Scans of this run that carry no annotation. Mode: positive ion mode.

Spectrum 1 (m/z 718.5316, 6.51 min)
strong (>30%): 184.075
medium (5-30%): 86.100 95.085 125.001 174.952 282.281 537.486 577.524 578.525 716.473

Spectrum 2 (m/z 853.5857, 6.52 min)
strong (>30%): 292.301 853.584
medium (5-30%): 174.961 204.088 310.933 408.376 658.617 658.674 676.649 850.724

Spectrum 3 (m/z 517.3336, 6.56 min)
strong (>30%): 517.333
medium (5-30%): 128.949 197.920 224.884 244.836 275.260 316.199 336.293 401.142 515.359

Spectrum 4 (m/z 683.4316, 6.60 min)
strong (>30%): 683.433
medium (5-30%): 126.057 133.981 144.067 174.952 321.871 347.897 408.899 667.620 681.419

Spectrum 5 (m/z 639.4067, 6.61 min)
strong (>30%): 639.411
medium (5-30%): 83.060 184.891 226.950 264.268 346.980 362.857 366.209 505.253 553.305

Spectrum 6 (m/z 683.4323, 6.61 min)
strong (>30%): 683.430
medium (5-30%): 136.062 142.054 196.134 244.895 292.268 341.276 343.234 359.023 511.265

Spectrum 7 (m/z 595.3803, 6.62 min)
strong (>30%): 595.381
medium (5-30%): 142.970 163.007 203.070 226.958 252.879 292.949 320.848 387.805 477.983

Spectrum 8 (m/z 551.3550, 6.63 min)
strong (>30%): 345.236 551.359
medium (5-30%): 153.056 184.073 281.250 415.823 437.265 465.246 499.331 549.790

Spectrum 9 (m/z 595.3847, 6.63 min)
strong (>30%): 252.885 595.388
medium (5-30%): 179.110 190.925 193.085 268.959 311.296 320.865 346.238 534.132

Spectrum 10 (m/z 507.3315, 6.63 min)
strong (>30%): 507.326
medium (5-30%): 121.033 128.955 156.075 175.146 192.976 346.793 439.204 505.155 505.321

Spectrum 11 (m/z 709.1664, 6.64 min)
strong (>30%): 184.074
medium (5-30%): 185.078 186.079 707.170 709.159
weak (<5%): 90.975 200.956 565.549 566.559 644.613

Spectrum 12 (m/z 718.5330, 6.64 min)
strong (>30%): 184.074
medium (5-30%): 185.079 308.291 537.498 577.515 578.524 579.532
weak (<5%): 242.939 265.253 558.561

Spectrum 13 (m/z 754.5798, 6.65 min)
strong (>30%): 184.074
medium (5-30%): 86.097 146.986 552.543 570.524 571.524 572.497 573.489 694.509 695.518

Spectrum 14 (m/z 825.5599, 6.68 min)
strong (>30%): 184.075 825.554
medium (5-30%): 204.089 216.922 305.988 564.539 570.516 643.576 766.570 767.567

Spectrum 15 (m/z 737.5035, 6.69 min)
strong (>30%): 184.074 737.502
medium (5-30%): 185.077 186.074 326.302 538.517 552.533 553.542
weak (<5%): 138.057 554.533

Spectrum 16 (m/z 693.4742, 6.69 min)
strong (>30%): 693.476
medium (5-30%): 90.978 109.102 184.078 200.955 226.947 264.266 424.941 551.496 552.535

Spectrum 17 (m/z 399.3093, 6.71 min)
strong (>30%): 399.308
medium (5-30%): 80.951 128.954 153.146 171.122 184.079 195.042 298.283 330.158 353.214

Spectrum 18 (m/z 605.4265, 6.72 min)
strong (>30%): 200.952 605.425
medium (5-30%): 207.103 264.272 336.926 341.360 345.242 409.199 446.737 535.326

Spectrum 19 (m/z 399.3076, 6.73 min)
strong (>30%): 399.306
medium (5-30%): 90.977 127.966 129.016 147.992 159.986 185.078 252.277 341.259
weak (<5%): 137.102

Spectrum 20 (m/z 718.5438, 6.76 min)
strong (>30%): 184.075 577.519
medium (5-30%): 125.000 174.956 185.073 239.238 310.928 537.487 578.517 579.532

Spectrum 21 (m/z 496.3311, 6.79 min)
strong (>30%): 158.966 226.953 496.332
medium (5-30%): 83.062 90.977 189.004 227.959 285.824 455.314 474.921

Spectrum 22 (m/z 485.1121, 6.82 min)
strong (>30%): 485.112
medium (5-30%): 82.945 90.977 128.952 238.935 253.033 301.966 361.208 437.269 482.302

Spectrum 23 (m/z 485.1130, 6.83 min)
strong (>30%): 485.112
medium (5-30%): 148.961 237.111 240.237 249.151 256.261 413.289 437.263 438.356 448.304

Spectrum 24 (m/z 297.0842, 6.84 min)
strong (>30%): 90.978
medium (5-30%): 151.153 158.962 184.887 186.226 196.088 226.948 235.167 237.115 295.292

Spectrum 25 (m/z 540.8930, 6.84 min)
strong (>30%): 200.952
medium (5-30%): 158.960 184.896 226.879 252.880 256.266 283.269 311.298 344.822 495.351

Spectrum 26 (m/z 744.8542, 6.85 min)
strong (>30%): 184.076 200.954 336.926 605.550 606.556
medium (5-30%): 158.971 226.951 265.258 603.529 607.554

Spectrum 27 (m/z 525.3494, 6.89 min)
strong (>30%): 525.348
medium (5-30%): 83.064 155.015 184.886 186.892 252.876 283.265 311.314 476.356 522.600

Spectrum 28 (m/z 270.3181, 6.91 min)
strong (>30%): 270.315
medium (5-30%): 186.225
weak (<5%): 102.127 107.088 148.091 173.099 184.206 187.223 211.109 212.114

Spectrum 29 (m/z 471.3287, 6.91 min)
strong (>30%): 471.331
medium (5-30%): 128.952 200.951 212.178 415.170 415.305 430.298 450.269 451.285 469.301

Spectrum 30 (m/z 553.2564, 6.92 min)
strong (>30%): 553.256
medium (5-30%): 419.180
weak (<5%): 90.978 123.117 184.889 200.956 226.953 285.113 550.634 551.352

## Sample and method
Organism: Prevotella sp. oral taxon 317
Mass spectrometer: maXis
Method: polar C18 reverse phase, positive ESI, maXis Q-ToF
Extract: methanol
Time: 72 h anaerobic incubation
Strain: Prevotella sp. F0108
Medium: fecal culture medium with bile salts
Material: bacterial culture
Study: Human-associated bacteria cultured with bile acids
